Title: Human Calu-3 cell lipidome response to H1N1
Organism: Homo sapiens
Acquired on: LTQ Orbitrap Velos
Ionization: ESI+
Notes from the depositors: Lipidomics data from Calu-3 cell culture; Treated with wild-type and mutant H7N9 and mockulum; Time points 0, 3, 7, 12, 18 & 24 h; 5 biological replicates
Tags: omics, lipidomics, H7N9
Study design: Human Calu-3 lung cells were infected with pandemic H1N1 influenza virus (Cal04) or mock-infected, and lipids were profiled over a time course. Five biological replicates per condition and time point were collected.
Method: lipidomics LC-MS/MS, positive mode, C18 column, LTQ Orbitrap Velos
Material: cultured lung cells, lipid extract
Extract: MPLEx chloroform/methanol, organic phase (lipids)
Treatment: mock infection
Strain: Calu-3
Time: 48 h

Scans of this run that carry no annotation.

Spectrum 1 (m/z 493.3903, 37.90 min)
{"data": {"475.347": 100, "433.410": 51, "476.167": 41, "484.400": 17, "434.283": 17, "435.185": 16, "405.236": 15, "448.787": 11, "341.279": 9, "451.163": 9, "338.979": 8, "419.212": 8, "450.216": 7, "421.454": 7, "432.490": 7, "365.096": 7, "457.544": 7, "442.410": 7, "367.301": 7, "169.200": 6, "300.361": 5, "347.189": 5, "407.232": 5, "461.543": 5, "327.294": 5, "392.861": 4, "408.222": 4, "275.279": 4}}

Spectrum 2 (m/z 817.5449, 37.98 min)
{"data": {"817.538": 100, "463.313": 14, "461.196": 13, "799.609": 2, "599.507": 2, "481.321": 2, "479.282": 1, "645.539": 1, "464.146": 1, "758.694": 1, "719.552": 1, "632.588": 1, "800.601": 1, "576.376": 1, "785.813": 1, "634.627": 1, "462.291": 1, "743.740": 1, "184.169": 1}}

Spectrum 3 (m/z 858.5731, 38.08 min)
{"data": {"184.055": 100, "798.839": 82, "598.583": 78, "840.558": 77, "283.042": 67, "841.746": 50, "503.255": 38, "284.046": 34, "799.622": 34, "602.429": 32, "502.276": 25, "773.597": 24, "536.502": 23, "501.293": 20, "741.284": 20, "760.490": 19, "521.281": 18, "520.182": 18, "185.036": 18, "673.585": 18, "575.373": 18, "717.378": 16, "815.895": 16, "534.769": 15, "761.581": 14, "478.266": 14, "519.284": 14, "426.158": 13}}

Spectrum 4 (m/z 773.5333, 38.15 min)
{"data": {"184.073": 100, "185.077": 12}}

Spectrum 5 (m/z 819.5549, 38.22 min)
{"data": {"481.244": 100, "459.244": 52, "801.510": 23, "383.262": 9, "721.569": 8, "463.283": 6, "482.148": 4, "633.913": 4, "464.252": 4}}

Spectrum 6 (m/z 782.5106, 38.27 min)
{"data": {"219.174": 100, "260.164": 48, "346.175": 30, "184.073": 24, "303.170": 21, "146.982": 8, "599.500": 7}}

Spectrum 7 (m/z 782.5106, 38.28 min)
{"data": {"564.354": 100, "723.549": 49, "346.146": 34, "260.113": 33, "782.504": 11, "219.081": 9, "641.507": 9, "303.177": 7, "599.578": 7, "739.553": 4, "722.858": 4}}

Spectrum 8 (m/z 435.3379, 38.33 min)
{"data": {"98.984": 100, "210.950": 21, "149.023": 8, "208.953": 7, "212.947": 7, "150.027": 6}}

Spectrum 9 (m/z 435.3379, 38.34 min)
{"data": {"322.906": 100, "324.912": 37, "320.907": 32, "291.140": 20, "277.145": 13, "290.236": 11, "276.207": 11, "127.139": 10, "210.901": 10, "417.377": 10, "141.175": 8, "323.921": 7, "289.169": 6, "128.092": 6, "295.268": 5, "309.171": 5, "322.165": 5, "99.076": 5, "212.973": 5, "275.324": 5, "418.180": 4, "308.208": 4, "325.948": 3, "375.307": 3}}

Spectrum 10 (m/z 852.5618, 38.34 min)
{"data": {"634.345": 100, "792.492": 77, "184.073": 67, "796.449": 64, "416.179": 50, "764.425": 35, "384.152": 34, "602.318": 29, "738.374": 25, "795.442": 23, "219.174": 22, "574.323": 20, "710.375": 19, "752.420": 18, "578.282": 17, "546.258": 14, "370.175": 14, "667.467": 13, "360.117": 11, "780.421": 10, "740.380": 10, "754.561": 9, "577.273": 9, "588.339": 8, "328.089": 8, "739.372": 7, "146.981": 5, "434.265": 5}}

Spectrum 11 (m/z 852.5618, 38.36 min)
{"data": {"634.379": 100, "792.572": 94, "796.590": 60, "764.435": 40, "602.375": 36, "795.473": 25, "793.603": 19, "416.339": 17, "287.066": 13, "546.340": 13, "738.447": 12, "765.411": 10, "384.177": 9, "574.368": 8, "740.579": 8, "667.495": 7, "588.510": 6, "780.721": 5, "834.724": 5, "751.558": 5, "711.851": 5, "794.513": 5, "370.258": 4, "616.579": 4, "328.172": 4, "578.471": 4, "434.282": 3, "797.817": 3}}

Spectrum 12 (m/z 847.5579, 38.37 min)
{"data": {"219.174": 100, "184.073": 52, "298.983": 36, "280.972": 21, "205.157": 19, "313.271": 13, "601.333": 9, "458.461": 9, "694.516": 9, "120.966": 8, "775.744": 7, "316.999": 7, "297.301": 7, "698.817": 7, "806.747": 7, "146.052": 6, "189.934": 6, "503.474": 6, "437.113": 6}}

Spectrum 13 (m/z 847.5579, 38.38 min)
{"data": {"770.590": 100, "552.484": 49, "829.642": 32, "788.659": 22, "703.500": 19, "517.280": 16, "219.039": 15, "611.377": 15, "298.974": 13, "464.806": 11, "749.652": 11, "508.403": 10, "507.140": 10, "509.355": 9, "662.759": 9, "587.752": 8, "623.565": 6, "675.722": 6, "812.647": 5, "661.714": 5, "801.679": 5, "609.452": 4, "313.267": 4, "647.681": 4, "805.702": 4, "361.681": 4, "459.361": 4, "222.066": 4}}

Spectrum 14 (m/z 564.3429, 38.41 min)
{"data": {"346.162": 100, "260.148": 12, "547.291": 11, "219.126": 10, "546.333": 3}}

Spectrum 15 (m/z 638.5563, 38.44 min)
{"data": {"582.293": 100, "621.509": 70, "581.314": 9}}

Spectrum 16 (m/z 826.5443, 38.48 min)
{"data": {"767.587": 100, "808.719": 68, "184.034": 62, "741.726": 30, "641.720": 27, "407.195": 26, "739.622": 22, "766.544": 21, "790.621": 21, "606.478": 19, "697.673": 18, "462.430": 17, "794.647": 17, "387.995": 15, "607.334": 15, "466.351": 14, "566.430": 14, "809.562": 13, "796.362": 13, "775.709": 12, "699.553": 12, "619.724": 12, "605.665": 11, "496.485": 11, "585.351": 11, "768.759": 11, "660.865": 10, "342.113": 9}}

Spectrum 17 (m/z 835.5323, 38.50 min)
{"data": {"748.519": 100, "776.701": 71, "817.574": 41, "479.289": 28, "761.718": 16, "497.211": 14, "820.900": 14, "475.432": 11, "499.341": 11, "775.553": 10, "650.891": 10, "737.871": 10, "552.615": 10, "818.696": 9, "814.449": 8, "604.138": 7, "715.507": 7, "481.300": 7, "425.270": 6, "822.493": 6, "706.232": 6, "484.444": 6, "635.645": 6, "749.650": 6, "774.054": 6, "357.092": 6, "525.255": 6, "793.298": 5}}

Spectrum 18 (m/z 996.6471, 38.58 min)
{"data": {"978.786": 100, "979.735": 17, "492.540": 14, "816.654": 12, "959.726": 11, "881.021": 9, "911.614": 9, "936.299": 9, "835.032": 8, "856.939": 8, "818.979": 8, "937.383": 6, "960.802": 6, "938.519": 6, "527.502": 5, "690.068": 5, "853.481": 5, "974.236": 5, "859.135": 4, "672.458": 4, "866.593": 4, "474.427": 4, "692.311": 4, "919.842": 4, "659.260": 4, "953.377": 4, "967.659": 4, "455.360": 4}}

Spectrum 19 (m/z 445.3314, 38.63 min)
{"data": {"149.023": 100, "359.027": 17, "405.791": 11, "139.148": 10, "341.018": 9, "167.034": 9, "441.361": 6, "195.096": 6, "168.012": 6, "174.835": 5, "337.314": 5, "149.044": 5, "109.058": 5, "265.943": 5, "178.060": 5, "413.948": 5, "187.129": 5, "287.841": 4}}

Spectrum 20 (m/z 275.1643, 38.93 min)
{"data": {"251.926": 100, "197.114": 65, "257.191": 50, "173.133": 43, "193.191": 41, "157.889": 39, "111.080": 39, "92.938": 37, "152.115": 36, "218.275": 36, "156.091": 35, "203.939": 33, "104.121": 33, "110.048": 28}}

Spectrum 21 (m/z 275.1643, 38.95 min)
{"data": {"257.196": 100, "129.044": 22, "229.238": 20, "260.119": 9, "240.052": 5}}

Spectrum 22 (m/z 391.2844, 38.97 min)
{"data": {"391.288": 100, "279.129": 86, "148.931": 74, "113.126": 30, "373.449": 26, "167.036": 15, "261.126": 12, "251.034": 7, "374.431": 6, "335.208": 6, "349.369": 5, "350.095": 4, "332.283": 3, "331.180": 3, "333.192": 3, "363.267": 3, "346.318": 3, "285.300": 3}}

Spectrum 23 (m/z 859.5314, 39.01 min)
{"data": {"184.073": 100, "283.019": 52, "285.023": 30, "284.022": 28, "185.077": 13, "578.513": 8, "576.509": 7, "313.274": 7, "773.510": 5, "186.077": 5, "344.261": 5, "786.408": 4, "287.238": 4, "722.395": 4, "542.444": 4, "460.697": 4, "595.167": 4, "554.881": 4, "120.968": 4, "124.999": 4, "142.847": 4, "545.662": 4, "766.899": 4, "242.911": 3, "508.352": 3, "785.509": 3}}

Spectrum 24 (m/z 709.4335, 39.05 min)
{"data": {"482.478": 100, "650.582": 58, "691.657": 43, "483.484": 31, "692.485": 25, "526.628": 20, "578.649": 17, "611.754": 14, "455.460": 14, "184.046": 13, "630.510": 13, "506.680": 13, "321.965": 13, "465.436": 13, "639.354": 11, "536.697": 11, "445.340": 10, "647.303": 10, "649.526": 10, "651.520": 9, "343.213": 9, "326.387": 9, "600.441": 8, "428.361": 8, "383.171": 8, "425.171": 8, "665.520": 8, "659.369": 8}}

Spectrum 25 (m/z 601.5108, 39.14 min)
{"data": {"314.292": 100, "601.509": 58, "315.251": 48, "313.325": 46, "527.564": 8, "270.296": 7, "345.374": 6, "430.423": 5, "271.291": 5, "201.136": 5, "269.128": 4, "545.424": 4, "319.370": 4, "583.436": 4, "344.358": 4, "272.183": 3, "309.223": 3}}

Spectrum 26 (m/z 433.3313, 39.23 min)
{"data": {"275.106": 100, "289.135": 93, "141.076": 54, "127.094": 42, "293.157": 24, "307.196": 22, "320.973": 14, "322.909": 13, "149.007": 7}}

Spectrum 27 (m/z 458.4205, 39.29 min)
{"data": {"458.423": 100, "325.274": 60, "174.067": 28, "440.376": 11, "441.396": 6, "326.354": 5, "156.155": 3, "175.034": 2}}

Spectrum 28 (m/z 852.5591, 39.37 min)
{"data": {"793.833": 100, "634.390": 81, "834.837": 49, "694.520": 41, "765.543": 24, "710.704": 23, "667.684": 20, "622.634": 16, "795.544": 15, "647.856": 14, "834.060": 14, "764.484": 12, "792.612": 12, "711.952": 12, "778.577": 11, "286.927": 10, "845.291": 9, "789.647": 9, "259.084": 8, "573.214": 8, "650.517": 8, "567.380": 8, "384.774": 8, "665.459": 7, "794.780": 7, "754.691": 7, "590.625": 6, "588.485": 6}}

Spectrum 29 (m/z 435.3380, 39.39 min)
{"data": {"322.922": 100, "320.915": 36, "324.942": 31, "277.172": 17, "291.245": 15, "290.223": 13, "276.190": 13, "210.951": 11, "142.126": 9, "127.092": 9, "417.287": 8, "323.941": 6, "275.132": 6, "128.073": 6, "289.192": 5, "418.251": 4, "209.000": 4}}

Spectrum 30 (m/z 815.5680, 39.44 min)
{"data": {"184.073": 100, "815.563": 57, "423.271": 11, "185.077": 6, "415.280": 5}}

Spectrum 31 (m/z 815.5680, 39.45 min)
{"data": {"423.344": 100, "797.438": 46, "415.279": 42, "798.368": 25, "184.118": 23, "714.222": 12, "596.612": 12, "588.667": 9, "378.219": 9, "573.610": 9, "629.479": 8, "756.599": 7, "674.557": 7, "447.293": 6, "503.332": 6, "586.136": 6, "652.507": 6, "379.146": 6, "339.396": 6, "730.663": 5, "630.545": 5, "624.450": 5, "690.669": 5, "598.776": 5, "555.869": 5, "279.164": 5, "610.209": 4, "352.410": 4}}

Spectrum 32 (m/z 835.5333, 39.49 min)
{"data": {"748.621": 100, "776.712": 90, "652.607": 56, "817.520": 40, "775.855": 38, "650.740": 28, "481.381": 27, "489.208": 23, "617.604": 22, "506.179": 20, "479.350": 20, "575.595": 20, "747.697": 19, "626.026": 19, "816.739": 18, "797.553": 17, "749.249": 17, "737.714": 16, "341.200": 15, "280.805": 15, "651.689": 15, "778.635": 15, "463.438": 14, "593.631": 14, "505.390": 14, "457.230": 13, "792.592": 12, "594.483": 12}}

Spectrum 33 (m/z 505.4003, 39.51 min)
{"data": {"487.427": 100, "488.363": 53, "447.335": 42, "496.914": 30, "459.468": 17, "445.228": 16, "462.253": 15, "449.411": 13, "193.127": 10, "420.899": 10, "489.239": 10, "350.701": 9, "431.350": 9, "403.291": 9, "463.320": 9, "441.097": 7, "397.380": 7, "207.248": 7, "405.385": 7, "361.211": 7, "473.492": 6, "475.397": 6, "446.096": 6, "253.157": 6, "482.923": 6, "461.134": 6, "283.183": 6, "303.196": 5}}

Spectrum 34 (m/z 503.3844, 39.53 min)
{"data": {"485.331": 100, "486.368": 91, "377.202": 44, "494.546": 22, "429.262": 19, "442.969": 16, "391.364": 15, "281.081": 14, "429.882": 11, "230.094": 11, "255.169": 10, "495.403": 9, "335.179": 9, "376.335": 9, "441.310": 8, "461.238": 8, "318.193": 8, "369.339": 8, "237.085": 8, "480.936": 8, "415.138": 8, "449.475": 7, "409.248": 7, "193.103": 7, "459.383": 7, "457.467": 7, "416.097": 6, "350.310": 6}}

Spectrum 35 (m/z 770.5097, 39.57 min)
{"data": {"770.510": 100, "552.343": 24, "184.073": 21, "334.176": 9, "219.174": 1}}

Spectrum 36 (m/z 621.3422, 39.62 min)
{"data": {"621.350": 100, "415.180": 29, "225.067": 16, "239.083": 14, "229.099": 10, "337.193": 8, "433.154": 5, "281.130": 4, "509.185": 3, "271.206": 3, "279.114": 3, "205.065": 2, "161.096": 2, "335.177": 2, "453.123": 2, "285.161": 2, "295.146": 2, "223.052": 2, "565.291": 2, "215.143": 2, "351.208": 2, "479.081": 2, "173.036": 1, "149.036": 1, "147.117": 1}}

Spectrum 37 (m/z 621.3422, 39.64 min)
{"data": {"621.343": 100, "415.167": 27, "565.294": 19, "509.285": 6, "479.071": 6, "433.205": 5, "224.976": 5, "239.012": 4, "337.176": 4, "295.085": 2, "335.086": 2, "271.181": 2, "229.102": 2, "351.183": 1, "161.080": 1, "281.137": 1, "453.213": 1, "603.566": 1}}

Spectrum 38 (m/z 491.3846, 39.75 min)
{"data": {"473.512": 100, "474.764": 31, "446.402": 27, "402.095": 25, "433.193": 24, "447.223": 21, "404.053": 18, "397.240": 15, "206.954": 12, "482.678": 12, "215.088": 12, "342.156": 11, "479.183": 11, "189.114": 11, "453.003": 10, "431.257": 9, "335.141": 9, "419.355": 9, "445.444": 9, "489.148": 8, "271.207": 8, "455.293": 8, "417.169": 8, "408.120": 7, "151.133": 6, "432.455": 6, "308.081": 5, "363.246": 5}}

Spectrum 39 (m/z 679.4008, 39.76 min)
{"data": {"621.345": 100, "184.073": 42, "537.133": 36, "185.077": 7, "415.181": 6, "479.080": 6, "309.279": 6, "133.087": 5, "186.077": 5, "484.214": 5, "233.071": 4, "365.869": 4, "660.723": 4, "154.008": 4, "255.295": 4, "245.310": 4, "115.065": 4, "481.009": 4, "235.212": 4, "334.043": 4}}

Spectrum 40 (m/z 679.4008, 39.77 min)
{"data": {"661.398": 100, "621.487": 96, "625.856": 92, "552.817": 92, "662.628": 80, "619.762": 76, "423.473": 71, "309.272": 65, "528.452": 51, "536.975": 44, "615.891": 42, "481.433": 42, "611.951": 40, "594.580": 36, "577.504": 34, "556.663": 34, "651.557": 33, "643.747": 32, "599.214": 31, "604.372": 30, "551.301": 29, "498.415": 28, "367.245": 25, "473.295": 24, "297.167": 18, "486.459": 17, "591.414": 16, "348.025": 14}}

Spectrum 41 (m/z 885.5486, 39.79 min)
{"data": {"184.073": 100, "625.517": 12, "185.077": 10, "283.018": 9, "125.000": 8, "339.289": 6, "269.227": 5, "285.021": 4, "724.573": 4, "313.251": 4, "284.025": 4, "343.252": 4, "95.086": 4, "369.279": 3, "305.243": 3, "717.131": 3, "287.237": 3, "423.682": 3}}

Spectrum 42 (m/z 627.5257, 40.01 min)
{"data": {"340.272": 100, "341.273": 71, "203.100": 6, "344.376": 5, "270.215": 5, "269.261": 5, "271.138": 5, "255.208": 5, "609.757": 4, "267.254": 3, "503.512": 3}}

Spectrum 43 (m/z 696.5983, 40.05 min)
{"data": {"679.585": 100, "516.670": 48, "534.594": 26, "678.543": 26, "535.479": 22, "552.613": 17, "313.387": 17, "637.487": 17, "495.540": 16, "513.295": 14, "687.609": 14, "684.644": 12, "592.446": 11, "636.619": 11, "611.205": 10, "255.258": 10, "598.494": 9, "612.245": 9, "549.646": 9, "291.170": 8, "339.231": 8, "599.636": 7, "638.682": 7, "441.520": 7, "344.310": 7, "364.235": 7, "341.186": 7, "269.267": 7}}

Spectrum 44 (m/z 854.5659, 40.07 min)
{"data": {"795.674": 100, "837.691": 69, "767.763": 51, "184.021": 47, "836.817": 30, "671.704": 28, "818.722": 27, "674.972": 25, "812.224": 24, "636.527": 24, "796.583": 19, "798.349": 18, "594.298": 18, "756.643": 15, "768.718": 14, "724.391": 14, "793.859": 14, "564.552": 14, "836.201": 13, "620.482": 13, "625.406": 11, "780.807": 11, "307.178": 11, "286.903": 11, "504.482": 11, "778.549": 10, "740.486": 10, "496.150": 9}}

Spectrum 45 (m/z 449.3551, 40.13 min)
{"data": {"309.171": 100, "308.243": 57, "393.051": 52, "141.073": 37, "291.219": 35, "290.182": 31, "431.348": 30, "142.148": 28, "307.099": 17, "289.194": 14, "143.167": 7, "329.237": 6, "432.377": 5, "433.102": 5, "149.982": 5, "167.090": 5, "389.251": 4, "337.122": 4, "417.282": 4, "389.992": 4, "168.122": 4, "392.418": 3, "407.413": 3}}

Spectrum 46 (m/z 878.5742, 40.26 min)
{"data": {"819.690": 100, "287.016": 86, "623.392": 16, "834.429": 14, "485.724": 13, "566.374": 12, "575.241": 11, "555.312": 11, "599.615": 10, "792.132": 10, "857.491": 10, "764.875": 9, "860.117": 8, "635.536": 8, "716.802": 7, "521.385": 7, "735.057": 7, "617.579": 6, "235.275": 6, "781.556": 6, "490.272": 5, "625.610": 5, "367.156": 5, "630.503": 5, "682.550": 5, "461.272": 5, "695.737": 4, "832.425": 4}}

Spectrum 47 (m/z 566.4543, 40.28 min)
{"data": {"566.446": 100, "548.584": 77, "549.443": 25, "510.349": 12, "506.258": 11, "489.507": 11, "509.183": 11, "428.194": 9, "436.475": 8, "550.362": 7, "348.286": 7, "523.620": 7, "425.443": 6, "184.053": 6, "262.297": 6, "508.348": 6, "258.723": 5, "507.388": 5, "472.532": 5, "530.778": 5, "554.755": 5, "329.335": 5, "492.448": 4, "484.346": 4, "205.242": 4, "466.368": 4, "524.235": 4, "372.325": 4}}

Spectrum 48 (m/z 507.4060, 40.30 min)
{"data": {"489.481": 100, "471.543": 49, "450.254": 34, "449.339": 30, "253.106": 23, "477.193": 22, "409.489": 22, "447.255": 21, "490.316": 16, "445.509": 14, "433.326": 14, "479.440": 12, "475.231": 12, "425.347": 11, "297.347": 11, "187.212": 10, "338.207": 10, "427.283": 10, "293.351": 10, "349.340": 10, "303.217": 10, "149.053": 10, "457.390": 10, "207.087": 9, "183.054": 9, "232.977": 9, "273.172": 9, "461.338": 9}}

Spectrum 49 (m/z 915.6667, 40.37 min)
{"data": {"469.435": 100, "897.444": 25, "898.440": 22, "907.603": 11, "665.848": 10, "655.426": 9, "626.663": 9, "654.684": 9, "855.722": 9, "625.631": 9, "853.668": 7, "614.130": 6, "774.297": 6, "551.538": 5, "874.373": 5, "343.278": 5, "830.817": 5, "472.216": 5, "728.504": 5, "635.354": 4, "673.433": 4, "666.772": 4, "871.309": 4, "858.104": 4, "852.948": 4, "824.677": 4, "732.579": 4, "828.698": 4}}

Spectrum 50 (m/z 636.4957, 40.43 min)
{"data": {"581.314": 100, "184.138": 7, "618.208": 5, "582.634": 4}}

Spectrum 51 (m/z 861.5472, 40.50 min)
{"data": {"505.179": 100, "843.519": 55, "716.579": 39, "689.877": 39, "619.736": 35, "801.558": 32, "774.551": 32, "523.371": 30, "817.567": 28, "805.716": 28, "601.488": 28, "788.298": 26, "758.706": 26, "763.227": 22, "461.355": 22, "537.532": 20, "699.651": 20, "475.163": 20, "731.699": 19, "621.783": 18, "657.316": 18, "804.209": 16, "663.631": 16, "581.353": 16, "503.278": 15, "589.483": 15, "597.845": 15, "549.321": 15}}
